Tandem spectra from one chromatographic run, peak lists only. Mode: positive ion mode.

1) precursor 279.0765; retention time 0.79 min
(97.1062;76)
(153.1230;90)
(169.1239;100)
(179.1477;62)
(211.1016;57)
(230.9964;70)
(236.9434;57)
(245.2273;65)
(250.9030;54)
(251.0641;100)

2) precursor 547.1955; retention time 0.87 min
(218.8857;4)
(233.0774;10)
(234.0274;4)
(337.1017;100)
(338.1092;33)
(339.1147;6)

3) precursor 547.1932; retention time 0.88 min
(105.0327;4)
(233.0867;12)
(335.1434;7)
(337.1070;100)
(338.1024;18)

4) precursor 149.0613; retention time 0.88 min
(105.0320;14)
(131.9892;16)
(149.0623;100)

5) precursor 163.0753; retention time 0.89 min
(92.9578;4)
(105.0114;3)
(105.0346;25)
(105.0661;9)
(113.9604;2)
(129.0949;11)
(145.0466;2)
(163.0782;100)

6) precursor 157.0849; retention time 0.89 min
(95.0545;27)
(99.0011;28)
(99.0525;18)
(106.9837;20)
(132.9461;34)
(157.0818;100)

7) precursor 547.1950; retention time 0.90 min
(233.0733;13)
(336.9927;7)
(337.1066;100)
(338.1028;29)

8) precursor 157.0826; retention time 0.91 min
(97.0208;11)
(134.9666;11)
(137.0295;15)
(139.0780;21)
(146.0351;11)
(157.0832;100)

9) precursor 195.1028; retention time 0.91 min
(89.0576;55)
(132.9010;34)
(133.0883;48)
(190.9717;20)
(191.0624;31)
(195.1068;100)

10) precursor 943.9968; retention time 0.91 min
(223.1295;9)
(225.0826;6)
(320.9204;6)
(327.2321;10)
(450.8731;6)
(534.5298;9)
(665.2227;11)
(678.9442;7)
(691.1560;7)
(944.0010;100)

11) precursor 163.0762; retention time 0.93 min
(91.0606;14)
(105.0327;100)
(127.0826;49)
(139.9778;21)
(145.0905;88)

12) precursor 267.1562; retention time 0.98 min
(81.0694;100)
(168.1053;78)
(189.0532;97)
(196.9939;99)
(209.1211;79)
(231.1308;70)
(244.0485;51)
(247.0968;66)
(251.1897;76)
(251.2140;55)

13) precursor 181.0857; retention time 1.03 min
(159.9312;16)
(181.0862;100)

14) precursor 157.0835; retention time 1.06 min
(91.0499;17)
(125.0076;25)
(157.0840;100)

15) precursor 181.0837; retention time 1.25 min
(97.0570;38)
(121.0734;62)
(123.0407;49)
(159.9659;100)

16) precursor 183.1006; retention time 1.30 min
(97.0686;12)
(109.1047;14)
(141.9606;8)
(154.0454;8)
(159.9642;16)
(160.9717;9)
(164.0654;8)
(165.0947;9)
(170.0569;12)
(183.1042;100)

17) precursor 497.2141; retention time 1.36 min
(233.0365;5)
(233.0795;4)
(261.1041;8)
(336.0446;4)
(337.0429;10)
(337.1040;100)
(338.1053;31)
(365.1428;4)
(490.2760;5)

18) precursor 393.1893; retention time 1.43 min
(105.0344;16)
(149.0129;18)
(150.0261;12)
(165.0458;15)
(183.1070;18)
(227.0380;14)
(233.0068;14)
(233.0228;13)
(233.0834;100)
(347.0616;13)

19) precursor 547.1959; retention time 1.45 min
(183.1003;6)
(184.1003;5)
(233.0325;5)
(233.0791;20)
(272.8575;5)
(336.9635;5)
(337.1050;100)
(338.1100;33)
(339.1205;5)
(365.1395;5)

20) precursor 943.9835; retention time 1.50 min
(233.0269;68)
(333.0507;75)
(399.2711;73)
(403.9684;100)
(421.9253;81)
(431.9560;76)
(491.1353;66)
(563.9740;73)
(760.6140;76)
(881.9446;71)

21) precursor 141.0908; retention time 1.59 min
(85.0302;18)
(88.9327;24)
(96.0905;34)
(97.0501;19)
(97.0679;100)
(97.9941;23)
(113.9640;25)

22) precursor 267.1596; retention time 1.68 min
(161.9817;15)
(163.1543;20)
(237.0739;19)
(245.0297;15)
(247.2495;26)
(267.1621;100)

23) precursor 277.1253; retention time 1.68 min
(181.0942;38)
(215.0257;21)
(230.9785;29)
(259.0658;100)
(259.1059;39)
(259.1351;22)
(272.9814;29)

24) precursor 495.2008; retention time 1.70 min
(131.0849;9)
(209.0243;7)
(225.0943;11)
(283.1139;13)
(297.1357;10)
(312.2676;9)
(321.0733;8)
(337.1065;100)
(338.1112;10)
(429.0778;8)

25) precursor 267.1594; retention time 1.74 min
(97.1035;12)
(107.0753;14)
(121.0589;14)
(160.9982;17)
(161.0661;10)
(245.0367;22)
(247.0228;7)
(249.1104;24)
(263.0641;13)
(267.1561;100)

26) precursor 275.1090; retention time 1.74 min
(168.0256;18)
(202.1019;67)
(231.0385;49)
(255.0562;78)
(257.0942;58)
(259.0660;63)
(259.1237;100)
(273.1674;73)

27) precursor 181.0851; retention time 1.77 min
(91.0383;92)
(105.0323;100)
(158.9740;27)
(163.0860;65)
(177.9802;63)

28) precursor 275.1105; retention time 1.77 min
(125.0595;8)
(133.9053;3)
(152.0108;9)
(191.0464;11)
(205.0412;9)
(259.1197;11)
(275.1104;100)

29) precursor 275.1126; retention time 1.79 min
(153.0620;100)
(229.0878;67)
(239.1224;79)
(259.1035;68)
(273.3070;22)

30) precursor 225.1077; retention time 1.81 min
(96.0644;4)
(106.0409;20)
(182.0690;12)
(190.9579;16)
(207.1156;14)
(209.1471;10)
(210.9608;5)
(225.1103;100)

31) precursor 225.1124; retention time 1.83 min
(151.1174;7)
(164.0430;23)
(207.0766;10)
(207.1239;18)
(217.0667;10)
(225.1132;100)

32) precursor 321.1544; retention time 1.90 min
(146.0999;24)
(181.0482;30)
(207.1030;22)
(227.1432;29)
(277.0977;26)
(297.1352;23)
(303.1019;27)
(303.1478;100)
(319.1202;28)
(319.1616;21)

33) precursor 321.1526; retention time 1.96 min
(105.0618;7)
(145.0867;9)
(191.0537;6)
(255.2050;7)
(259.3199;5)
(280.0370;7)
(303.1383;56)
(304.0942;6)
(319.1184;5)
(321.1538;100)

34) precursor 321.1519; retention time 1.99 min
(107.0686;7)
(167.0766;5)
(173.0766;9)
(207.0517;6)
(216.0766;8)
(303.1378;31)
(319.0355;5)
(319.1444;5)
(319.2204;7)
(321.1536;100)

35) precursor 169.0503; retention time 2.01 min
(109.0076;3)
(109.0300;2)
(109.0504;3)
(110.0293;4)
(123.0803;3)
(126.0357;3)
(141.0531;15)
(142.0085;5)
(151.0792;5)
(169.0524;100)

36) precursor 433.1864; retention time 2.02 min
(163.0808;8)
(223.0944;24)
(224.0770;8)
(225.1112;8)
(233.0050;8)
(233.0790;100)
(234.0760;13)
(254.1001;7)
(399.1346;10)
(431.2213;8)

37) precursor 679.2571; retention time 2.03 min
(337.1037;53)
(338.1096;7)
(365.0016;4)
(365.1358;100)
(366.1300;16)

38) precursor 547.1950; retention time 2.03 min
(233.0806;14)
(272.9673;5)
(336.9909;4)
(337.1041;100)
(338.1051;23)

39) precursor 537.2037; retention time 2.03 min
(225.1127;10)
(267.0871;5)
(279.0728;5)
(303.0772;11)
(337.1020;100)
(338.0604;6)
(338.1046;9)
(365.1356;9)
(435.1035;13)
(435.1364;6)

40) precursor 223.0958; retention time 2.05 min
(113.0594;6)
(119.9037;10)
(138.0667;8)
(167.1490;8)
(169.0465;10)
(181.1315;8)
(223.0931;100)

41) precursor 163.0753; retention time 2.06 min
(105.0314;52)
(109.0376;27)
(163.0787;100)

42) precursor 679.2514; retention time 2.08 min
(337.1006;34)
(338.1097;11)
(365.0538;5)
(365.1375;100)
(366.1393;14)

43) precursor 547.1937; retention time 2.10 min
(233.0748;18)
(337.1037;100)
(338.0490;5)
(338.1056;22)

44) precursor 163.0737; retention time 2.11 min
(95.0784;33)
(101.9881;24)
(105.0359;100)

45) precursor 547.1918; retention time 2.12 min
(233.0779;12)
(337.0021;5)
(337.1034;100)
(338.0807;11)
(338.1142;17)

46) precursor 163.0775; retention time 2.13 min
(105.0378;43)
(106.9115;5)
(138.0317;5)
(163.0749;100)

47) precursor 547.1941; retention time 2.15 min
(233.0761;18)
(337.1050;100)
(338.0403;4)
(338.1089;30)

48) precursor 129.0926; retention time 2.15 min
(83.0737;15)
(84.0928;9)
(102.0949;11)
(111.0805;48)
(112.0775;11)
(116.0083;10)
(120.0221;12)
(129.0927;100)

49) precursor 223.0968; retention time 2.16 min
(99.0470;63)
(115.0763;58)
(146.9656;67)
(163.0854;58)
(163.1169;60)
(165.0412;100)
(173.0729;30)
(191.0693;86)
(206.1273;47)
(221.0670;45)

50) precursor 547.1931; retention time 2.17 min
(185.0779;8)
(233.0574;11)
(233.0742;11)
(336.9705;5)
(337.1031;100)
(338.1034;24)
(359.0735;4)

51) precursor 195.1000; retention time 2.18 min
(136.0803;21)
(137.0968;14)
(195.1017;100)

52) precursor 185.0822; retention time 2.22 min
(97.0330;48)
(111.0451;41)
(123.1201;42)
(153.0546;100)
(154.0443;42)
(155.0381;88)
(160.9716;40)
(167.0233;50)
(169.0845;79)
(170.0581;38)

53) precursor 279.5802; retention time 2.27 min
(179.0183;64)
(185.0799;87)
(211.0736;50)
(233.0632;67)
(237.1188;52)
(261.0100;80)
(263.0810;100)
(263.2438;69)
(268.0656;47)
(269.0804;56)

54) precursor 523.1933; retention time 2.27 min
(133.0390;7)
(165.0813;9)
(167.0665;15)
(195.0654;7)
(209.0751;13)
(258.0525;7)
(337.1053;100)
(338.0706;10)
(338.1044;19)
(365.1388;8)

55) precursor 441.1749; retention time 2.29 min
(120.0246;5)
(193.0333;4)
(204.0812;6)
(225.0727;4)
(233.0659;7)
(243.0853;6)
(267.1291;4)
(279.1392;7)
(338.1404;6)
(441.1765;100)

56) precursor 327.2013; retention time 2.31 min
(89.0632;7)
(133.0610;14)
(133.0898;34)
(177.1166;28)
(221.1415;11)
(285.0530;7)
(286.1511;7)
(301.1299;8)
(307.1292;8)
(327.1975;100)

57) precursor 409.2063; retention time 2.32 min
(211.0981;3)
(237.1134;3)
(239.1083;3)
(243.0644;4)
(251.1280;4)
(288.2137;3)
(365.1222;3)
(391.1894;39)
(392.1998;5)
(409.2029;100)

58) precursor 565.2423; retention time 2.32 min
(251.1247;100)
(252.1259;36)
(253.1042;6)
(253.1443;6)
(267.1527;6)
(337.0817;11)
(337.1156;19)
(338.1053;7)
(365.1096;8)
(365.1300;9)

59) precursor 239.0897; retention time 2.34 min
(99.0448;12)
(102.9272;11)
(105.0298;18)
(141.0993;13)
(155.0746;12)
(163.0720;14)
(164.0860;13)
(221.1192;14)
(223.0860;17)
(239.0880;100)

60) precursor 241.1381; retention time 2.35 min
(97.0275;68)
(99.0408;75)
(118.0660;61)
(152.1142;68)
(165.0015;60)
(174.9697;82)
(177.0818;66)
(181.0010;65)
(225.1878;63)
(239.1314;100)

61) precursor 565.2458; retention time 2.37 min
(251.0597;6)
(251.1230;100)
(252.0977;7)
(252.1271;16)
(253.0753;6)
(253.1300;7)
(303.0681;10)
(337.1051;48)
(338.1060;17)
(365.1288;10)

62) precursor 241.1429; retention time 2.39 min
(153.0947;57)
(163.0820;81)
(163.1116;58)
(179.0881;77)
(194.0625;70)
(197.1267;100)
(211.1291;83)
(223.0944;59)
(225.1091;64)
(233.0723;72)

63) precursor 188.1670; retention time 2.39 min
(95.0851;35)
(123.0826;100)
(141.0975;29)
(142.1000;14)
(151.0669;12)
(160.1057;12)
(169.0338;13)
(169.0793;23)
(171.1067;12)
(188.1665;60)

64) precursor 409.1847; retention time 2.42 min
(141.0567;9)
(149.0707;9)
(181.0621;10)
(206.1451;11)
(223.0989;14)
(253.0660;9)
(407.1139;12)
(407.1417;12)
(407.1922;52)
(409.1875;100)

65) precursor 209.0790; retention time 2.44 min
(105.0298;10)
(119.0844;9)
(135.1108;8)
(149.0608;28)
(153.1003;9)
(163.0783;12)
(163.1260;3)
(193.0774;7)
(209.0781;100)

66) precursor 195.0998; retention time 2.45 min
(89.0627;10)
(99.0812;10)
(107.0718;12)
(131.9744;12)
(139.0185;9)
(154.9380;11)
(163.0319;11)
(172.9790;10)
(190.9771;10)
(195.0987;100)

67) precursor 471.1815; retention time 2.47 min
(140.0374;31)
(209.0771;35)
(210.1471;38)
(223.0569;41)
(234.0865;100)
(261.1044;69)
(283.1589;58)
(431.1919;48)
(468.2331;35)
(469.2155;40)

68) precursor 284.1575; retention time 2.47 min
(101.0365;16)
(168.1047;16)
(169.0997;18)
(197.0887;22)
(213.1941;18)
(223.0802;16)
(229.1085;21)
(247.2410;19)
(265.1450;62)
(284.1566;100)

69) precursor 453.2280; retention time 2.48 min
(175.0634;7)
(182.0833;6)
(223.1378;8)
(237.0978;8)
(283.1542;18)
(435.1343;8)
(435.2132;15)
(451.1436;11)
(451.2123;25)
(453.2294;100)

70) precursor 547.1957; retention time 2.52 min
(233.0832;17)
(234.0786;4)
(261.1115;4)
(337.0379;6)
(337.1076;100)
(338.1100;18)
(365.1459;4)

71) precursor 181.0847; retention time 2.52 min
(89.9394;8)
(107.0841;20)
(121.0982;13)
(146.9895;13)
(153.0948;45)
(161.9609;15)
(181.0823;100)

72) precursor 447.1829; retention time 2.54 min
(139.1071;25)
(155.1109;23)
(225.1338;29)
(233.0727;32)
(265.1353;30)
(266.1483;28)
(285.1236;21)
(385.1716;28)
(445.2208;22)
(447.1835;100)

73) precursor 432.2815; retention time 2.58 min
(133.0884;38)
(177.1092;20)
(261.1158;15)
(303.0880;13)
(415.1658;12)
(415.2015;23)
(415.2483;100)
(416.2433;31)
(417.2570;13)
(432.2866;64)

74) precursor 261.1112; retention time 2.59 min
(179.1047;59)
(181.0791;76)
(207.1042;68)
(209.1559;92)
(217.1167;73)
(227.1500;66)
(229.1003;100)
(233.0774;72)
(241.1413;61)
(242.1642;78)

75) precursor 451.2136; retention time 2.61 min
(226.0823;7)
(248.0672;7)
(261.1014;11)
(282.1368;6)
(291.0965;6)
(337.1164;6)
(394.2063;6)
(404.0504;6)
(449.2129;6)
(451.2169;100)

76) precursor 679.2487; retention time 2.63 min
(244.1124;4)
(337.0469;5)
(337.1036;46)
(338.1169;9)
(365.1359;100)
(366.0610;6)
(366.1344;27)
(367.1419;7)

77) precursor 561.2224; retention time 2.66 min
(231.0522;25)
(244.0833;11)
(247.0797;10)
(249.0652;31)
(337.1098;56)
(351.1288;11)
(365.1315;11)
(385.1492;12)
(387.1351;100)
(388.1307;18)

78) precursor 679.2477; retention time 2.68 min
(337.1050;57)
(338.1010;15)
(365.0418;4)
(365.1337;100)
(366.1417;30)

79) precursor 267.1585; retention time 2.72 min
(135.0768;22)
(161.0636;16)
(189.0797;20)
(193.0569;19)
(203.0813;18)
(207.1357;18)
(213.0945;19)
(231.1060;16)
(249.1165;100)
(250.1033;21)

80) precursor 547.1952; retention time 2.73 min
(233.0794;11)
(337.1060;100)
(338.0983;19)

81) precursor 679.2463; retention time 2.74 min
(337.1024;61)
(338.1102;12)
(365.1336;100)
(366.1423;19)
(367.1407;6)

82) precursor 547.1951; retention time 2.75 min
(233.0745;6)
(267.1559;5)
(337.0317;7)
(337.0995;100)
(338.1039;37)

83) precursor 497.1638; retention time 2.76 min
(145.0477;34)
(151.0421;50)
(153.1274;100)
(154.1205;19)
(163.0616;18)
(185.0872;21)
(251.1275;17)
(313.0909;24)
(325.1126;19)
(337.1025;30)

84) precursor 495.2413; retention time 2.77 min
(97.0286;29)
(153.1279;100)
(154.1270;28)
(253.1144;23)
(281.1413;27)
(283.1369;25)
(283.1630;22)
(295.1281;49)
(325.1124;33)
(337.0827;22)

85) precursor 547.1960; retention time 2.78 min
(233.0801;12)
(268.0768;8)
(337.1043;100)
(338.1102;27)
(339.1062;5)
(339.1292;4)
(504.1960;4)
(545.1474;4)

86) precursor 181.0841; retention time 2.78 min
(111.0880;12)
(123.0833;16)
(125.0479;15)
(159.9525;9)
(163.0823;14)
(163.1077;9)
(163.1216;11)
(175.9838;14)
(181.0816;100)

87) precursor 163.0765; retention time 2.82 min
(105.0112;8)
(105.0365;17)
(125.9635;11)
(144.1038;7)
(147.0537;2)
(163.0730;100)

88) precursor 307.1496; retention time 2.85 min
(83.0453;10)
(105.0303;10)
(143.0954;9)
(163.0616;10)
(191.0759;10)
(191.1576;9)
(228.0787;10)
(301.0452;10)
(305.1370;18)
(307.1518;100)

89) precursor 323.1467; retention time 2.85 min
(96.0574;24)
(99.0265;24)
(163.0788;26)
(199.0607;25)
(249.1189;45)
(251.1332;22)
(263.2369;26)
(285.1943;26)
(321.2445;23)
(323.1498;100)

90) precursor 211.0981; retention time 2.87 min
(105.0296;72)
(106.0453;30)
(109.1051;21)
(113.0567;18)
(133.0947;15)
(149.0575;100)
(150.0490;25)
(150.0634;42)
(161.9930;16)
(193.1112;28)

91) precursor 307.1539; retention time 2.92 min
(105.0387;13)
(151.0095;13)
(193.1508;10)
(219.0740;17)
(219.1168;13)
(234.0548;16)
(263.1321;15)
(305.1231;17)
(305.1477;11)
(307.1519;100)

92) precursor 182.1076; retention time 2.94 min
(93.0758;53)
(99.0478;54)
(101.9992;50)
(115.0453;67)
(131.0421;55)
(147.1147;67)
(149.0506;60)
(164.1408;54)
(165.1427;52)
(182.1052;100)

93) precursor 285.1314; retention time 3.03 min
(125.0250;61)
(149.9846;68)
(167.0736;100)
(168.0975;62)
(197.0299;63)
(208.1441;70)
(259.0323;61)
(267.1522;71)
(269.1499;66)
(279.0640;60)

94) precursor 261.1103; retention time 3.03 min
(112.1246;6)
(183.1350;11)
(189.1133;9)
(197.1048;12)
(227.1349;15)
(234.0830;9)
(243.1712;8)
(245.1027;6)
(245.1388;13)
(261.1091;100)

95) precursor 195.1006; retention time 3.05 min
(105.0541;15)
(131.0858;17)
(139.1121;11)
(151.1182;12)
(176.0652;6)
(177.1274;14)
(183.1197;11)
(190.9514;15)
(195.0978;100)

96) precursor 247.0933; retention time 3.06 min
(121.1053;33)
(165.0542;27)
(187.0513;29)
(189.0808;32)
(205.9984;33)
(211.1164;26)
(214.9357;34)
(219.0858;26)
(230.1452;32)
(231.1635;100)

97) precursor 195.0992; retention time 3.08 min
(107.0429;22)
(110.9927;9)
(150.0916;76)
(159.1185;18)
(168.0993;88)
(195.0986;100)

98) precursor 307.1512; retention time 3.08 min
(83.0814;4)
(166.0643;4)
(172.1001;4)
(215.1371;5)
(263.0883;5)
(276.2069;4)
(289.1304;4)
(289.1931;4)
(305.1361;21)
(307.1518;100)

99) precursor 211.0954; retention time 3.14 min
(105.0343;16)
(106.0357;10)
(119.0835;4)
(133.1042;8)
(135.1162;7)
(149.0558;18)
(190.9832;3)
(192.1262;2)
(193.0941;6)
(211.0938;100)

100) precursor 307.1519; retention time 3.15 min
(153.0463;4)
(161.0945;4)
(175.1405;4)
(246.0284;5)
(263.1507;5)
(273.1900;4)
(291.1522;4)
(305.1017;5)
(305.2278;4)
(307.1508;100)

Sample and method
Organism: Homo sapiens
MS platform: maXis
Material: skin swab
Extract: 80% methanol
Clinical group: deceased
Method: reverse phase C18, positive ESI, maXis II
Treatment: decomposition of donor body outdoors
Data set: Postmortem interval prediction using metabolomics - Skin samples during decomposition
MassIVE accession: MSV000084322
